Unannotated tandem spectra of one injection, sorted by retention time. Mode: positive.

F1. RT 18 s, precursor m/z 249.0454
112.896:58, 119.019:11, 129.003:50, 131.019:8, 143.019:39, 147.014:100, 155.019:32, 159.014:22, 161.029:25, 171.013:13, 173.029:33, 177.024:18, 189.024:50, 249.045:40

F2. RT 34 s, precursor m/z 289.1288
60.056:8, 90.977:16, 134.884:7, 173.043:22, 212.070:19, 230.081:68, 289.130:100

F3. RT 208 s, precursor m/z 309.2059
59.050:89, 70.065:74, 93.070:58, 95.049:65, 99.044:66, 99.081:63, 107.085:75, 109.065:59, 121.101:72, 123.080:63, 125.096:78, 273.185:60, 291.196:82, 309.205:100

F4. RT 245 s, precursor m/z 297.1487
69.034:19, 81.070:26, 95.085:10, 97.028:16, 99.044:16, 99.080:62, 199.075:28, 211.075:40, 213.091:20, 223.076:30, 225.091:12, 237.091:100, 279.138:71, 297.146:64

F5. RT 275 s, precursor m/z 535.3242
83.049:7, 125.097:10, 251.125:17, 291.155:16, 309.168:40, 310.069:8, 416.940:8, 419.241:14, 471.479:8, 535.328:100

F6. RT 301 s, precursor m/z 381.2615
81.070:6, 83.049:8, 95.049:9, 95.085:6, 97.028:9, 109.065:6, 119.086:11, 131.085:6, 133.101:6, 135.080:7, 149.096:9, 151.076:6, 151.112:6, 381.265:100

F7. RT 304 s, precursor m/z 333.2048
71.086:5, 81.070:5, 93.070:8, 95.086:5, 107.085:6, 111.081:5, 121.065:5, 123.081:5, 145.101:6, 149.096:6, 161.096:8, 163.112:7, 315.195:12, 333.204:100

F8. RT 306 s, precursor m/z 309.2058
81.070:44, 93.070:40, 105.070:51, 107.049:70, 107.086:37, 133.065:76, 137.060:93, 147.080:38, 161.060:45, 162.067:87, 235.076:57, 273.185:68, 291.194:75, 309.201:100

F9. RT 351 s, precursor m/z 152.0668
95.049:1, 96.052:2, 105.034:8, 106.037:32, 107.039:13, 108.041:31, 152.068:100

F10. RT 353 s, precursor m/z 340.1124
58.959:1, 62.060:1, 69.071:1, 71.086:1, 81.070:2, 83.086:1, 105.033:3, 109.101:1, 137.141:1, 149.059:1, 340.113:100

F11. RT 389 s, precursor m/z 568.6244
105.033:17, 149.060:100, 150.063:6, 193.086:18

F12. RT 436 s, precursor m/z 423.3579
134.984:3, 152.995:16, 162.979:19, 180.989:100, 199.000:5, 237.052:11

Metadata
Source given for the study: environmental samples
Acquired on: Q Exactive
Preparation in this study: Extraction in 7:3 MeOH:water (bulk) or 9:1 ethanol:water (swabs), Oasis HLB SPE, Vanquish UHPLC Kinetex C18, Q Exactive positive-mode DDA.
Run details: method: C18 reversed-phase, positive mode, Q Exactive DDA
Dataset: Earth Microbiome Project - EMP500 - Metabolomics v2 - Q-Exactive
